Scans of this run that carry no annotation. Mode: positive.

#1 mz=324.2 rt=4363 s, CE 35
| m/z | rel. int. |
|---|---|
| 268.1 | 100 |

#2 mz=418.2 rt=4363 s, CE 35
| m/z | rel. int. |
|---|---|
| 282.1 | 4 |
| 370.3 | 6 |
| 387.9 | 100 |
| 401.2 | 3 |

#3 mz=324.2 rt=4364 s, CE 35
| m/z | rel. int. |
|---|---|
| 268.1 | 100 |

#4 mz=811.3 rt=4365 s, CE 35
| m/z | rel. int. |
|---|---|
| 425.4 | 17 |
| 437.1 | 21 |
| 499.4 | 51 |
| 501.3 | 31 |
| 549.1 | 20 |
| 569.5 | 100 |
| 593.5 | 40 |
| 611.8 | 35 |
| 640.7 | 40 |
| 706.8 | 23 |
| 714.9 | 32 |
| 749.6 | 51 |
| 753.5 | 22 |
| 755.0 | 14 |
| 766.0 | 100 |
| 775.5 | 17 |
| 786.1 | 22 |
| 791.9 | 52 |
| 811.5 | 84 |

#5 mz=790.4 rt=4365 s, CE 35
| m/z | rel. int. |
|---|---|
| 238.2 | 4 |
| 329.4 | 30 |
| 356.2 | 7 |
| 411.4 | 11 |
| 495.2 | 26 |
| 503.8 | 6 |
| 571.2 | 7 |
| 591.6 | 6 |
| 592.6 | 18 |
| 609.9 | 6 |
| 630.9 | 14 |
| 634.0 | 6 |
| 646.3 | 7 |
| 653.8 | 15 |
| 694.4 | 17 |
| 696.9 | 15 |
| 709.8 | 13 |
| 713.3 | 22 |
| 745.9 | 10 |
| 747.6 | 13 |
| 750.8 | 12 |
| 753.8 | 6 |
| 757.9 | 5 |
| 774.1 | 100 |
| 774.8 | 6 |
| 775.4 | 27 |

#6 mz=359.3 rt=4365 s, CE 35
| m/z | rel. int. |
|---|---|
| 251.2 | 11 |
| 265.3 | 4 |
| 323.2 | 11 |
| 339.9 | 3 |
| 341.2 | 100 |
| 344.3 | 3 |
| 350.4 | 6 |

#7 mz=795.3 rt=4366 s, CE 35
| m/z | rel. int. |
|---|---|
| 308.9 | 12 |
| 345.2 | 4 |
| 399.1 | 6 |
| 409.2 | 100 |
| 427.3 | 9 |
| 435.2 | 10 |
| 438.2 | 12 |
| 440.1 | 13 |
| 475.1 | 8 |
| 534.9 | 9 |
| 537.4 | 6 |
| 561.2 | 6 |
| 571.4 | 5 |
| 587.2 | 5 |
| 608.0 | 5 |
| 649.2 | 8 |
| 671.6 | 14 |
| 695.7 | 3 |
| 707.0 | 8 |
| 737.4 | 3 |
| 742.1 | 9 |
| 749.0 | 54 |
| 749.8 | 3 |
| 754.7 | 11 |
| 757.4 | 9 |
| 759.1 | 23 |
| 767.5 | 5 |
| 777.4 | 20 |
| 778.8 | 3 |
| 795.7 | 19 |

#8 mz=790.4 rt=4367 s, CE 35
| m/z | rel. int. |
|---|---|
| 242.8 | 16 |
| 256.4 | 19 |
| 342.2 | 9 |
| 425.5 | 10 |
| 442.2 | 12 |
| 459.2 | 9 |
| 500.4 | 9 |
| 506.6 | 30 |
| 592.8 | 32 |
| 634.7 | 6 |
| 672.7 | 31 |
| 714.5 | 25 |
| 725.0 | 16 |
| 728.1 | 15 |
| 734.1 | 38 |
| 755.0 | 11 |
| 755.8 | 24 |
| 774.0 | 100 |
| 774.7 | 6 |
| 777.4 | 26 |

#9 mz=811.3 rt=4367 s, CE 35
| m/z | rel. int. |
|---|---|
| 291.0 | 13 |
| 309.2 | 23 |
| 365.5 | 11 |
| 424.9 | 9 |
| 461.8 | 30 |
| 463.6 | 20 |
| 489.5 | 56 |
| 604.0 | 10 |
| 610.4 | 40 |
| 613.7 | 29 |
| 619.1 | 26 |
| 706.5 | 17 |
| 728.6 | 30 |
| 754.9 | 29 |
| 764.3 | 17 |
| 783.7 | 29 |
| 788.7 | 49 |
| 792.6 | 100 |
| 795.5 | 25 |
| 797.4 | 78 |
| 811.6 | 63 |

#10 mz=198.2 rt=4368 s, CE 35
| m/z | rel. int. |
|---|---|
| 66.9 | 14 |
| 69.0 | 45 |
| 69.8 | 4 |
| 70.9 | 14 |
| 71.9 | 21 |
| 78.9 | 26 |
| 80.9 | 56 |
| 82.0 | 6 |
| 82.9 | 100 |
| 84.9 | 12 |
| 85.9 | 20 |
| 92.9 | 44 |
| 94.9 | 54 |
| 96.0 | 10 |
| 96.8 | 70 |
| 98.9 | 5 |
| 99.9 | 42 |
| 106.9 | 50 |
| 109.0 | 11 |
| 110.0 | 9 |
| 110.9 | 37 |
| 114.0 | 26 |
| 120.9 | 65 |
| 123.0 | 11 |
| 124.0 | 7 |
| 125.0 | 28 |
| 128.0 | 39 |
| 135.1 | 18 |
| 138.1 | 7 |
| 139.0 | 4 |
| 142.0 | 11 |
| 156.1 | 14 |
| 163.0 | 12 |
| 180.1 | 19 |
| 181.1 | 7 |
| 198.1 | 5 |

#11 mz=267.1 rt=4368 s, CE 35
| m/z | rel. int. |
|---|---|
| 80.8 | 3 |
| 90.9 | 3 |
| 92.9 | 7 |
| 104.9 | 24 |
| 108.8 | 4 |
| 111.0 | 6 |
| 121.0 | 100 |
| 128.9 | 12 |
| 146.9 | 29 |
| 155.0 | 4 |
| 169.0 | 4 |
| 209.1 | 8 |
| 210.9 | 5 |
| 225.0 | 4 |
| 231.1 | 5 |
| 239.2 | 4 |
| 249.1 | 32 |

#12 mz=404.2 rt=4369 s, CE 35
| m/z | rel. int. |
|---|---|
| 386.4 | 10 |
| 387.1 | 100 |

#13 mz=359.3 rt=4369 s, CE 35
| m/z | rel. int. |
|---|---|
| 121.0 | 3 |
| 187.1 | 5 |
| 247.2 | 3 |
| 251.2 | 8 |
| 265.3 | 5 |
| 282.3 | 4 |
| 305.3 | 3 |
| 313.1 | 6 |
| 315.7 | 4 |
| 317.8 | 4 |
| 323.2 | 6 |
| 341.2 | 100 |
| 343.6 | 3 |
| 345.3 | 4 |

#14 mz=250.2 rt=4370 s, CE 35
| m/z | rel. int. |
|---|---|
| 100.8 | 3 |
| 114.8 | 22 |
| 115.9 | 22 |
| 116.9 | 6 |
| 117.9 | 8 |
| 173.0 | 38 |
| 174.0 | 100 |
| 176.0 | 6 |
| 208.9 | 9 |
| 212.6 | 3 |
| 232.0 | 15 |
| 241.2 | 7 |

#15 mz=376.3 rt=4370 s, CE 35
| m/z | rel. int. |
|---|---|
| 121.2 | 10 |
| 124.9 | 8 |
| 134.9 | 10 |
| 138.9 | 7 |
| 150.8 | 11 |
| 167.1 | 7 |
| 191.0 | 9 |
| 207.1 | 6 |
| 208.9 | 7 |
| 227.1 | 9 |
| 249.3 | 6 |
| 256.3 | 6 |
| 266.2 | 9 |
| 272.3 | 7 |
| 283.3 | 11 |
| 285.1 | 7 |
| 285.9 | 5 |
| 292.1 | 8 |
| 305.2 | 34 |
| 308.4 | 17 |
| 309.4 | 29 |
| 312.1 | 6 |
| 317.1 | 7 |
| 318.3 | 8 |
| 323.0 | 10 |
| 327.4 | 8 |
| 332.5 | 8 |
| 335.0 | 8 |
| 339.9 | 9 |
| 341.1 | 53 |
| 345.0 | 34 |
| 348.2 | 15 |
| 349.1 | 7 |
| 358.3 | 100 |
| 359.2 | 65 |
| 367.9 | 9 |

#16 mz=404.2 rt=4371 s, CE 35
| m/z | rel. int. |
|---|---|
| 387.0 | 100 |

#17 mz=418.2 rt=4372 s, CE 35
| m/z | rel. int. |
|---|---|
| 266.9 | 4 |
| 281.0 | 6 |
| 369.2 | 7 |
| 387.1 | 100 |

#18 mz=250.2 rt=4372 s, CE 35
| m/z | rel. int. |
|---|---|
| 100.9 | 5 |
| 114.7 | 25 |
| 115.9 | 40 |
| 116.9 | 6 |
| 117.9 | 10 |
| 135.4 | 4 |
| 173.0 | 40 |
| 174.0 | 100 |
| 175.0 | 5 |
| 176.2 | 4 |
| 178.1 | 3 |
| 195.3 | 4 |
| 208.9 | 10 |
| 232.0 | 27 |
| 234.9 | 4 |

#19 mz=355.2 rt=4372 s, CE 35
| m/z | rel. int. |
|---|---|
| 266.9 | 3 |
| 297.1 | 3 |
| 313.9 | 42 |
| 331.5 | 8 |
| 337.3 | 100 |
| 338.3 | 3 |

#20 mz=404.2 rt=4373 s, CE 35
| m/z | rel. int. |
|---|---|
| 355.2 | 4 |
| 386.5 | 12 |
| 387.2 | 100 |

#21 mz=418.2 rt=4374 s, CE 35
| m/z | rel. int. |
|---|---|
| 267.0 | 3 |
| 281.1 | 4 |
| 369.1 | 7 |
| 387.1 | 100 |

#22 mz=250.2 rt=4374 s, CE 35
| m/z | rel. int. |
|---|---|
| 102.0 | 4 |
| 114.9 | 13 |
| 115.9 | 16 |
| 116.8 | 6 |
| 117.9 | 5 |
| 172.9 | 37 |
| 174.0 | 100 |
| 176.1 | 7 |
| 180.1 | 4 |
| 209.0 | 11 |
| 232.0 | 10 |
| 233.0 | 3 |

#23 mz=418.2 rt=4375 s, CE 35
| m/z | rel. int. |
|---|---|
| 267.0 | 4 |
| 281.0 | 9 |
| 369.2 | 7 |
| 387.0 | 100 |

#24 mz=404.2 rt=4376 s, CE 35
| m/z | rel. int. |
|---|---|
| 137.0 | 3 |
| 154.9 | 5 |
| 341.2 | 5 |
| 356.3 | 7 |
| 387.3 | 23 |
| 388.2 | 100 |

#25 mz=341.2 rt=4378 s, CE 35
| m/z | rel. int. |
|---|---|
| 307.3 | 4 |
| 325.2 | 100 |

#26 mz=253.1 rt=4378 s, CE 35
| m/z | rel. int. |
|---|---|
| 102.9 | 4 |
| 129.1 | 9 |
| 151.0 | 100 |
| 152.0 | 7 |
| 165.2 | 4 |
| 178.9 | 5 |
| 183.1 | 3 |
| 185.1 | 3 |
| 195.1 | 6 |
| 197.0 | 6 |
| 211.1 | 4 |
| 217.1 | 7 |
| 225.1 | 10 |
| 235.1 | 24 |
| 238.0 | 11 |
| 239.1 | 4 |
| 253.1 | 29 |

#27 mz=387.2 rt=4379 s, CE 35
| m/z | rel. int. |
|---|---|
| 118.9 | 22 |
| 120.0 | 38 |
| 126.9 | 20 |
| 134.9 | 9 |
| 144.9 | 32 |
| 161.2 | 16 |
| 198.1 | 16 |
| 203.1 | 15 |
| 206.3 | 11 |
| 224.2 | 16 |
| 230.3 | 9 |
| 233.8 | 20 |
| 246.0 | 14 |
| 263.1 | 29 |
| 264.1 | 37 |
| 265.0 | 34 |
| 266.0 | 21 |
| 268.2 | 9 |
| 271.1 | 9 |
| 281.1 | 52 |
| 282.1 | 76 |
| 296.4 | 81 |
| 297.3 | 18 |
| 320.8 | 19 |
| 325.1 | 35 |
| 339.1 | 51 |
| 342.2 | 15 |
| 342.9 | 13 |
| 344.0 | 9 |
| 352.1 | 10 |
| 353.3 | 15 |
| 357.0 | 30 |
| 361.1 | 11 |
| 364.6 | 9 |
| 370.3 | 88 |
| 371.1 | 100 |

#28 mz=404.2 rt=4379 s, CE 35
| m/z | rel. int. |
|---|---|
| 154.9 | 3 |
| 266.8 | 4 |
| 341.2 | 4 |
| 342.2 | 5 |
| 343.1 | 5 |
| 350.1 | 3 |
| 355.1 | 8 |
| 356.2 | 14 |
| 359.1 | 4 |
| 370.3 | 6 |
| 387.0 | 32 |
| 388.1 | 100 |

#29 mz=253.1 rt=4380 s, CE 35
| m/z | rel. int. |
|---|---|
| 128.9 | 10 |
| 151.0 | 100 |
| 152.0 | 8 |
| 155.0 | 4 |
| 169.0 | 5 |
| 185.0 | 3 |
| 195.1 | 3 |
| 197.1 | 4 |
| 207.1 | 3 |
| 217.1 | 7 |
| 225.0 | 9 |
| 235.1 | 16 |
| 238.0 | 18 |
| 253.1 | 44 |

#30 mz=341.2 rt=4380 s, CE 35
| m/z | rel. int. |
|---|---|
| 307.3 | 4 |
| 325.2 | 100 |

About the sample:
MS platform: LTQ-FT (Thermo Fisher Scientific)
Run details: blank injection
Study: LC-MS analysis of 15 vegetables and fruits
